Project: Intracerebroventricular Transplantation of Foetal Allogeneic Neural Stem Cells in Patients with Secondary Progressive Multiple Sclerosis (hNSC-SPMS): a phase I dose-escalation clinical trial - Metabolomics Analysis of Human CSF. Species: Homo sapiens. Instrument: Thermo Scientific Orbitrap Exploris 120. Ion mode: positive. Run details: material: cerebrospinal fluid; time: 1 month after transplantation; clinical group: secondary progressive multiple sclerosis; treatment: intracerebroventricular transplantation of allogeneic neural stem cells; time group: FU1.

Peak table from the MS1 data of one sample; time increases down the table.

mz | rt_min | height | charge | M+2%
540.124 | 2.69 | 1.1e5 | 1 | -
876.571 | 2.69 | 1.1e5 | - | -
213.142 | 2.69 | 9.5e4 | - | -
80.948 | 2.69 | 4.9e4 | - | -
355.153 | 2.69 | 4.3e4 | - | -
763.084 | 2.69 | 6.6e5 | 1 | 41
561.398 | 2.69 | 3.8e5 | 1 | -
621.078 | 2.69 | 1.6e5 | - | -
785.066 | 2.69 | 1.4e5 | 1 | -
691.314 | 2.69 | 1.2e5 | - | -
717.079 | 2.69 | 8.3e4 | - | -
718.079 | 2.69 | 6.4e4 | 1 | -
935.163 | 2.69 | 5.2e4 | - | -
361.366 | 2.69 | 3.9e4 | - | -
118.123 | 2.69 | 3.9e4 | - | -
313.114 | 2.70 | 5.8e5 | - | -
124.087 | 2.70 | 4.4e5 | - | -
135.003 | 2.70 | 3.8e5 | - | -
171.943 | 2.70 | 2.2e5 | - | -
773.074 | 2.70 | 1.7e5 | 1 | 49
173.941 | 2.70 | 9.4e4 | - | -
314.113 | 2.70 | 8.3e4 | - | -
282.051 | 2.70 | 6.3e4 | - | -
338.109 | 2.70 | 6.2e4 | - | -
283.048 | 2.70 | 5.0e4 | - | -
563.108 | 2.70 | 4.5e4 | - | -
115.073 | 2.70 | 4.4e4 | - | -
789.620 | 2.70 | 4.2e4 | - | -
120.987 | 2.70 | 3.8e4 | - | -
336.130 | 2.70 | 6.0e5 | 1 | 13
427.246 | 2.70 | 4.0e5 | 1 | -
281.051 | 2.70 | 2.5e5 | - | -
322.078 | 2.70 | 2.3e5 | - | -
316.092 | 2.70 | 1.6e5 | - | -
397.293 | 2.70 | 1.4e5 | - | -
300.061 | 2.70 | 1.3e5 | - | -
317.090 | 2.70 | 1.3e5 | - | -
337.129 | 2.70 | 1.0e5 | - | -
264.090 | 2.70 | 7.4e4 | - | -
335.096 | 2.70 | 6.1e4 | - | -
323.077 | 2.70 | 4.0e4 | - | -
768.118 | 2.70 | 3.9e4 | - | -
341.266 | 2.70 | 5.2e5 | 1 | -
499.128 | 2.70 | 1.2e5 | - | -
636.149 | 2.70 | 5.2e4 | - | -
833.651 | 2.71 | 4.5e4 | - | -
570.171 | 2.71 | 4.5e5 | 1 | 25
468.390 | 2.71 | 1.7e5 | - | -
521.118 | 2.71 | 1.6e5 | 1 | -
474.348 | 2.71 | 1.6e5 | - | -
788.615 | 2.71 | 7.4e4 | - | -
523.097 | 2.71 | 5.7e4 | - | -
116.144 | 2.71 | 5.4e4 | - | -
505.087 | 2.72 | 2.0e5 | 1 | 20
360.363 | 2.72 | 1.3e5 | - | -
597.202 | 2.72 | 8.0e4 | 1 | -
424.363 | 2.72 | 1.7e5 | - | -
420.154 | 2.72 | 1.3e5 | - | -
623.075 | 2.72 | 5.8e4 | - | -
127.087 | 2.72 | 4.0e4 | - | -
763.084 | 2.73 | 5.4e5 | 1 | 45
403.128 | 2.73 | 2.7e5 | 1 | 14
372.101 | 2.73 | 2.5e5 | 1 | 12
655.104 | 2.73 | 2.2e5 | 1 | 34
690.141 | 2.73 | 1.5e5 | 1 | 46
695.097 | 2.73 | 1.2e5 | 1 | 35
717.078 | 2.73 | 7.8e4 | - | -
785.066 | 2.73 | 7.7e4 | 1 | -
304.300 | 2.73 | 6.1e4 | - | -
878.245 | 2.73 | 3.9e4 | - | -
124.087 | 2.73 | 3.8e5 | - | -
83.060 | 2.73 | 1.7e5 | - | -
380.337 | 2.73 | 1.5e5 | 1 | -
363.311 | 2.73 | 5.3e4 | - | -
813.685 | 2.74 | 4.8e4 | - | -
744.591 | 2.74 | 4.4e4 | - | -
397.293 | 2.74 | 1.1e5 | - | -
783.187 | 2.74 | 6.7e4 | - | -
845.113 | 2.75 | 3.2e5 | 1 | 56
105.954 | 2.75 | 2.3e5 | - | -
336.311 | 2.75 | 1.3e5 | - | -
840.158 | 2.75 | 1.2e5 | 1 | 78
319.284 | 2.75 | 9.3e4 | - | -
622.078 | 2.75 | 8.6e4 | - | -
299.258 | 2.75 | 5.8e4 | - | -
293.209 | 2.75 | 4.1e4 | - | -
819.191 | 2.75 | 1.7e5 | 1 | 26
387.311 | 2.75 | 1.1e5 | - | -
495.291 | 2.75 | 1.0e5 | - | -
422.348 | 2.75 | 4.7e4 | - | -
863.181 | 2.75 | 4.5e4 | - | -
247.167 | 2.75 | 3.5e5 | - | -
881.261 | 2.75 | 7.3e4 | - | -
883.260 | 2.75 | 5.1e4 | - | -
777.233 | 2.75 | 4.3e4 | - | -
702.537 | 2.75 | 4.2e4 | - | -
103.956 | 2.76 | 4.6e5 | - | -
818.193 | 2.76 | 1.7e5 | - | -
707.492 | 2.76 | 5.2e4 | - | -
376.319 | 2.76 | 4.5e4 | - | -
